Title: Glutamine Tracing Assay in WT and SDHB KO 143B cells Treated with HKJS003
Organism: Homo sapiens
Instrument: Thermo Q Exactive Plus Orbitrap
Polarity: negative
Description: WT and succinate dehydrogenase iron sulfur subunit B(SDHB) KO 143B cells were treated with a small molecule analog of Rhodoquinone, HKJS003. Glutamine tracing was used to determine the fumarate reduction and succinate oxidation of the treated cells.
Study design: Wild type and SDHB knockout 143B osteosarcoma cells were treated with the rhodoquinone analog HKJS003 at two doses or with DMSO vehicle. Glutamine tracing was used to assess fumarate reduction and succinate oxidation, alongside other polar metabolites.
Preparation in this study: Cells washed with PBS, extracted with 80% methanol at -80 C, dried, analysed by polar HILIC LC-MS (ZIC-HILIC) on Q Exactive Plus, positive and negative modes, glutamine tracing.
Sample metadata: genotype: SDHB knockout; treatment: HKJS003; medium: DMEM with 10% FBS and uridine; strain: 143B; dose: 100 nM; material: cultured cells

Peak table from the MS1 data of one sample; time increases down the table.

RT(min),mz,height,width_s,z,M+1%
9.52,423.162,4.8e5,37,1,21
9.52,412.870,1.1e5,24,-,-
9.54,96.965,3.2e5,4,-,-
9.54,395.130,1.8e5,33,-,-
9.54,133.007,1.4e5,7,-,-
9.54,117.009,1.3e5,7,-,-
9.54,265.148,1.0e5,49,1,9
9.55,448.912,7.1e4,9,-,-
9.57,187.062,4.4e5,33,-,-
9.57,173.046,3.9e5,34,-,-
9.57,116.024,3.7e5,11,-,-
9.57,190.073,3.2e5,32,-,-
9.57,437.177,3.1e5,30,-,-
9.57,213.089,3.0e5,29,-,-
9.57,185.082,2.8e5,42,-,-
9.57,201.078,2.6e5,33,-,-
9.57,200.094,2.6e5,27,-,-
9.57,183.067,2.5e5,24,-,-
9.57,228.089,2.5e5,3,-,-
9.57,225.089,2.4e5,6,-,-
9.57,96.962,2.3e5,13,-,-
9.57,174.066,2.2e5,29,-,-
9.57,147.030,2.1e5,7,-,-
9.57,191.057,1.9e5,29,-,-
9.57,204.089,1.9e5,23,-,-
9.57,162.078,1.7e5,10,-,-
9.57,96.958,1.5e5,9,-,-
9.57,237.089,1.5e5,6,-,-
9.57,223.073,1.4e5,3,-,-
9.57,240.089,1.4e5,4,-,-
9.57,165.077,1.4e5,36,-,-
9.57,226.073,1.3e5,8,-,-
9.57,176.082,1.3e5,27,-,-
9.57,143.035,1.3e5,4,-,-
9.57,213.078,1.3e5,6,-,-
9.57,287.995,1.3e5,11,-,-
9.57,230.104,1.2e5,14,-,-
9.57,176.057,1.1e5,29,-,-
9.57,96.979,1.1e5,17,-,-
9.57,298.157,1.1e5,51,-,-
9.57,242.105,1.0e5,7,-,-
9.57,126.019,9.9e4,6,-,-
9.57,234.099,9.8e4,4,-,-
9.57,253.084,9.7e4,7,-,-
9.57,252.100,9.1e4,4,-,-
9.57,251.105,8.9e4,9,-,-
9.57,266.116,8.5e4,4,-,-
9.57,259.095,8.1e4,4,-,-
9.57,238.085,8.0e4,4,-,-
9.57,256.085,7.9e4,4,-,-
9.57,152.985,7.8e4,13,-,-
9.57,258.100,7.2e4,4,-,-
9.57,231.088,7.0e4,4,-,-
9.57,226.110,6.8e4,4,-,-
9.57,226.085,6.6e4,4,-,-
9.57,238.073,6.4e4,4,-,-
9.57,278.116,6.1e4,7,-,-
9.57,264.100,6.0e4,6,-,-
9.57,254.105,6.0e4,4,-,-
9.57,239.069,5.8e4,7,-,-
9.57,222.078,5.8e4,4,-,-
9.57,257.079,5.6e4,4,-,-
9.57,285.111,5.4e4,4,-,-
9.57,610.800,2.7e5,19,-,-
9.59,80.962,3.8e5,16,-,-
9.59,198.917,1.9e5,24,-,-
9.59,136.029,1.4e5,4,-,-
9.59,238.977,1.3e5,16,-,-
9.59,294.928,1.1e5,4,-,-
9.59,96.955,1.0e5,7,-,-
9.59,652.757,9.1e4,17,-,-
9.59,232.902,6.6e4,7,-,-
9.59,378.013,6.5e4,14,-,-
9.59,280.036,1.9e5,17,-,-
9.59,316.869,1.9e5,16,-,-
9.59,298.859,1.4e5,13,-,-
9.59,510.861,8.8e4,23,-,-
9.61,196.950,4.3e5,14,-,-
9.61,71.012,2.9e5,9,-,-
9.61,178.939,2.7e5,14,-,-
9.61,73.019,1.9e5,11,-,-
9.61,136.017,1.9e5,6,-,-
9.61,136.949,1.8e5,10,-,-
9.61,97.973,1.7e5,11,-,-
9.61,436.828,1.6e5,20,-,-
9.61,140.976,1.5e5,11,-,-
9.61,136.961,1.4e5,20,-,-
9.61,323.042,1.1e5,11,-,-
9.61,398.886,9.3e4,13,-,-
9.61,270.039,9.2e4,20,-,-
9.61,308.058,8.6e4,22,-,-
9.61,242.990,8.0e4,4,-,-
9.61,257.045,6.3e4,4,-,-
9.62,586.855,1.2e5,12,-,-
9.64,138.027,3.0e5,11,-,-
9.64,96.999,2.4e5,14,-,-
9.64,72.992,1.8e5,13,-,-
9.64,158.046,1.7e5,7,-,-
9.64,204.990,1.6e5,6,-,-
9.64,232.990,1.3e5,13,-,-
9.64,74.998,1.2e5,13,-,-
9.64,241.012,1.1e5,9,-,-
9.64,241.987,1.0e5,13,-,-
9.64,472.934,9.2e4,13,1,23
9.64,182.047,7.8e4,23,-,-
9.64,335.879,6.9e4,23,-,-
9.64,302.968,6.6e4,9,-,-
9.64,341.196,6.5e4,29,-,-
9.64,223.001,5.8e4,9,-,-
9.64,227.165,5.5e4,7,-,-
9.64,480.982,4.9e5,12,1,13
9.64,278.032,2.3e5,9,-,-
9.64,336.062,5.7e4,11,-,-
9.66,96.972,5.0e5,11,-,-
9.66,92.033,4.5e5,11,-,-
9.66,74.023,2.9e5,13,-,-
9.66,488.878,2.6e5,13,-,-
9.66,275.022,2.4e5,7,1,5
9.66,279.035,1.9e5,9,-,-
9.66,282.045,1.7e5,7,1,23
9.66,380.945,1.2e5,13,-,-
9.66,134.027,1.1e5,7,-,-
9.66,195.950,1.1e5,11,-,-
9.66,78.980,9.9e4,13,-,-
9.66,234.001,9.4e4,7,-,-
9.66,153.091,8.0e4,22,-,-
9.66,200.986,7.4e4,14,-,-
9.66,132.040,6.4e4,11,-,-
9.66,684.832,5.6e4,10,-,-
9.67,388.890,7.1e4,14,-,-
9.69,96.973,3.5e5,10,-,-
9.69,74.023,3.5e5,20,-,-
9.69,222.057,2.7e5,10,-,-
9.69,218.103,1.4e5,43,-,-
9.69,230.991,1.2e5,13,-,-
9.69,478.922,1.2e5,16,-,-
9.69,126.030,1.0e5,10,-,-
9.69,83.013,1.0e5,7,-,-
9.69,180.066,1.0e5,43,-,-
9.69,277.035,9.9e4,6,-,-
9.69,281.042,9.0e4,10,-,-
9.69,261.038,8.0e4,9,-,-
9.69,97.028,7.4e4,78,-,-
9.69,376.952,6.7e4,13,-,-
9.69,234.985,5.9e4,13,-,-
9.69,288.132,5.4e4,10,-,-
9.69,278.039,5.4e4,9,-,-
9.69,277.977,5.4e4,9,-,-
9.69,374.957,1.7e5,10,-,-
9.71,93.033,4.7e5,200,-,-
9.71,276.980,2.7e5,13,-,-
9.71,133.008,2.5e5,7,-,-
9.71,534.805,1.3e5,23,-,-
9.71,137.021,1.3e5,7,-,-
9.71,129.031,1.2e5,42,-,-
9.71,278.975,1.1e5,13,-,-
9.71,136.949,1.1e5,26,-,-
9.71,129.018,7.8e4,10,-,-
9.71,295.988,6.3e4,11,-,-
9.71,554.780,6.3e4,17,-,-
9.71,447.818,5.9e4,19,-,-
9.71,330.880,5.6e4,23,-,-
9.73,165.018,1.7e5,10,-,-
9.73,429.021,1.5e5,9,-,-
9.73,364.945,1.5e5,11,-,-
9.73,260.125,1.1e5,13,-,-
9.73,152.995,7.8e4,26,-,-
9.73,322.986,6.9e4,16,-,-
9.73,510.201,6.1e4,14,-,-
9.73,155.070,5.5e4,7,-,-
9.74,412.883,2.9e5,23,-,-
9.76,150.979,3.0e5,11,-,-
9.76,225.061,2.0e5,13,-,-
9.76,96.976,1.4e5,13,-,-
9.76,129.038,1.0e5,49,-,-
9.76,119.034,8.9e4,43,-,-
9.76,135.030,8.9e4,6,-,-
9.76,94.003,7.6e4,6,-,-
9.76,608.838,6.3e4,20,-,-
9.78,191.057,9.9e4,6,-,-
9.78,146.054,9.3e4,7,-,-
9.78,99.007,8.5e4,30,-,-
9.78,108.044,7.2e4,16,-,-
9.78,211.073,6.7e4,6,-,-
9.78,411.093,6.4e4,10,-,-
9.78,474.813,5.8e4,24,-,-
9.79,495.183,3.5e5,12,1,24
9.79,313.116,3.4e5,10,-,-
9.79,509.198,1.9e5,11,-,-
9.79,308.099,6.8e4,10,-,-
9.81,481.167,3.7e5,12,1,23
9.81,268.916,3.5e5,13,-,-
9.81,136.050,3.3e5,10,-,-
9.81,312.172,3.1e5,71,1,14
9.81,314.113,2.0e5,9,-,-
9.81,133.991,1.8e5,84,-,-
9.81,467.151,1.2e5,12,1,30
9.81,164.046,1.1e5,6,-,-
9.81,188.057,1.0e5,9,-,-
9.81,96.999,1.0e5,10,-,-
